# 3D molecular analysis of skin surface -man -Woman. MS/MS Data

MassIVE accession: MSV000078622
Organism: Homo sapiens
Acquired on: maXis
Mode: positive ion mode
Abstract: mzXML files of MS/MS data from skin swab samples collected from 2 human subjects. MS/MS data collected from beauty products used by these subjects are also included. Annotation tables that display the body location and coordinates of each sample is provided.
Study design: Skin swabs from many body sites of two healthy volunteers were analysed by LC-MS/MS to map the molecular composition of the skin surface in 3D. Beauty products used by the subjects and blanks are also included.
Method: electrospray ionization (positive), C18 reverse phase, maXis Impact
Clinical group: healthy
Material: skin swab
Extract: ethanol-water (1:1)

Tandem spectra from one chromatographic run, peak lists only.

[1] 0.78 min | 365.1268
130.0886 / 48; 258.8610 / 73; 274.8756 / 64; 303.3553 / 80; 361.1739 / 100; 363.2231 / 52

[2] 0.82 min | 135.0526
101.0031 / 56; 124.9931 / 45; 133.0540 / 85; 133.0770 / 48; 135.0491 / 100

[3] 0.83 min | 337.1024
256.1046 / 89; 268.9449 / 73; 279.0754 / 96; 321.2064 / 75; 335.2395 / 100

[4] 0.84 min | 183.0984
123.0360 / 19; 126.9657 / 42; 136.0739 / 42; 141.0499 / 40; 141.9566 / 51; 143.9939 / 35; 156.1383 / 38; 159.9687 / 41; 161.9665 / 34; 164.0809 / 52; 165.0562 / 45; 165.0894 / 44; 167.1004 / 58; 183.0978 / 100

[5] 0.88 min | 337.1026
223.0947 / 12; 226.1073 / 21; 283.9541 / 15; 335.1737 / 13; 337.1015 / 100

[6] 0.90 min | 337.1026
181.0817 / 24; 254.2479 / 17; 265.2758 / 21; 312.9665 / 36; 319.6602 / 26; 321.3206 / 21; 335.2906 / 22; 337.1049 / 100

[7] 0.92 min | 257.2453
109.1128 / 24; 111.0758 / 25; 115.0095 / 30; 126.1015 / 30; 131.1052 / 26; 133.0862 / 25; 142.0184 / 27; 161.1292 / 29; 191.8099 / 39; 195.1320 / 26; 205.2037 / 27; 219.2175 / 38; 224.1156 / 30; 257.2471 / 100

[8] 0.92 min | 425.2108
158.9111 / 38; 170.9976 / 32; 182.1626 / 18; 239.1289 / 22; 281.9288 / 32; 337.0166 / 34; 337.1481 / 34; 339.1208 / 14; 341.2022 / 27; 363.8110 / 39; 387.0862 / 29; 401.2159 / 38; 403.2038 / 22; 425.2111 / 100

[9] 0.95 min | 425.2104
80.9272 / 53; 129.9862 / 36; 161.0608 / 27; 223.1391 / 31; 229.2184 / 31; 266.9345 / 40; 270.9099 / 46; 280.1268 / 9; 314.1961 / 31; 367.8763 / 9; 385.2007 / 29; 407.2781 / 27; 410.1994 / 41; 425.2154 / 100

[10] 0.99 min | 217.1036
83.2297 / 5; 152.0272 / 31; 186.9045 / 34; 217.1038 / 100

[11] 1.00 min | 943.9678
117.0676 / 100; 335.9427 / 60; 585.3690 / 14; 697.7415 / 51; 717.7133 / 86; 783.9378 / 14; 791.3334 / 14; 808.6719 / 74; 811.8672 / 63; 817.2523 / 66; 819.0911 / 29; 832.9456 / 57

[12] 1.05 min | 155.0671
108.0466 / 71; 113.9701 / 100; 136.9481 / 51; 139.0054 / 59

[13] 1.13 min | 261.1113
75.0350 / 22; 117.0762 / 9; 132.0959 / 7; 142.1866 / 23; 143.1059 / 34; 220.9977 / 34; 223.9902 / 27; 243.0129 / 23; 246.0381 / 9; 259.2480 / 27; 261.1121 / 100

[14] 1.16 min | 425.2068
112.9907 / 93; 213.2586 / 18; 233.1192 / 75; 261.0460 / 86; 261.1168 / 50; 272.9746 / 84; 309.1157 / 52; 311.2224 / 100; 313.0614 / 52; 313.2094 / 80; 313.8296 / 68; 321.2384 / 25; 359.2017 / 82; 418.8634 / 68

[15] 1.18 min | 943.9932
535.2317 / 18; 543.0046 / 18; 659.9120 / 30; 775.8851 / 32; 777.9323 / 18; 780.8939 / 18; 786.3931 / 25; 807.4795 / 30; 826.1998 / 29; 875.3604 / 23; 894.4127 / 19; 932.9562 / 27; 942.1707 / 21; 943.9902 / 100

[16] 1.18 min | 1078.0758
157.0822 / 100; 225.1060 / 12; 325.2033 / 38; 458.8385 / 21; 503.0247 / 35; 535.5909 / 22; 689.9417 / 47; 823.3189 / 39; 853.9174 / 43; 886.8276 / 29; 889.2891 / 27; 977.6636 / 29; 981.2577 / 21; 1037.9988 / 23

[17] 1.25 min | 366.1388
203.8885 / 36; 205.0895 / 69; 213.0406 / 60; 256.8343 / 37; 263.9222 / 100; 270.8314 / 64; 273.0759 / 37; 295.0169 / 34; 299.0990 / 63; 306.2632 / 47; 320.1619 / 56; 323.2247 / 63; 364.2056 / 63; 366.1363 / 49

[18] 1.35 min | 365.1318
119.0051 / 14; 119.0681 / 18; 195.1151 / 12; 252.0625 / 14; 313.7659 / 22; 362.0659 / 17; 365.1356 / 100

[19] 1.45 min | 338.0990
94.9508 / 8; 150.9154 / 52; 213.1600 / 10; 224.8464 / 62; 226.1076 / 49; 282.1663 / 10; 305.7762 / 23; 333.2166 / 16; 336.1404 / 48; 338.1009 / 100

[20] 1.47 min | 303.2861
101.9877 / 75; 227.0543 / 67; 244.9938 / 73; 245.0748 / 92; 267.1235 / 100; 279.0024 / 71

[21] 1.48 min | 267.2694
115.0500 / 78; 141.8428 / 9; 157.0897 / 76; 167.1080 / 94; 183.0931 / 80; 209.0792 / 33; 209.1886 / 100; 227.2369 / 78; 247.2072 / 69; 265.1328 / 54

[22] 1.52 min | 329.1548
96.0876 / 93; 104.0764 / 69; 226.9759 / 22; 263.7474 / 67; 272.3038 / 64; 285.2870 / 100; 286.2846 / 76; 287.2772 / 78

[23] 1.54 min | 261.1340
172.9079 / 63; 209.1541 / 70; 243.0503 / 100

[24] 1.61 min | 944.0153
251.9616 / 43; 470.9958 / 100; 659.8451 / 54; 669.7545 / 13; 669.9657 / 72; 736.5517 / 65; 743.0154 / 72; 748.8481 / 63; 866.2973 / 57; 885.6717 / 13; 914.8309 / 74

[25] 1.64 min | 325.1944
97.1002 / 41; 109.1022 / 24; 125.1355 / 30; 158.1216 / 43; 229.0346 / 36; 238.2584 / 20; 265.2511 / 30; 267.2695 / 60; 281.8617 / 39; 285.2764 / 100; 286.2863 / 26; 303.2809 / 22; 307.1973 / 27; 325.1954 / 25

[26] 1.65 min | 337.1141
157.0524 / 7; 163.0729 / 66; 179.9719 / 100; 198.0370 / 58; 276.7165 / 72; 294.8428 / 62; 311.0470 / 53

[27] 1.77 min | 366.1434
244.0382 / 11; 284.8202 / 66; 285.1494 / 94; 315.8567 / 57; 339.2197 / 60; 349.0741 / 60; 366.1444 / 100

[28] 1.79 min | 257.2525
86.9697 / 28; 121.0987 / 32; 159.1345 / 38; 181.1647 / 28; 187.1688 / 25; 195.9140 / 33; 209.1917 / 32; 223.0353 / 28; 235.9234 / 32; 236.0212 / 20; 237.1601 / 33; 239.1535 / 57; 252.0027 / 26; 257.2528 / 100

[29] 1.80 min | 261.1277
130.0567 / 77; 131.0027 / 100; 160.9575 / 69; 170.9065 / 61; 176.9302 / 75; 184.8023 / 69; 201.2061 / 48; 225.7634 / 61; 227.9698 / 79; 247.0760 / 34

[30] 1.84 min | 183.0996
97.9697 / 35; 115.9398 / 23; 118.0712 / 24; 127.0598 / 38; 137.0600 / 27; 141.9589 / 43; 159.9721 / 35; 160.9725 / 33; 181.0868 / 18; 183.0976 / 100
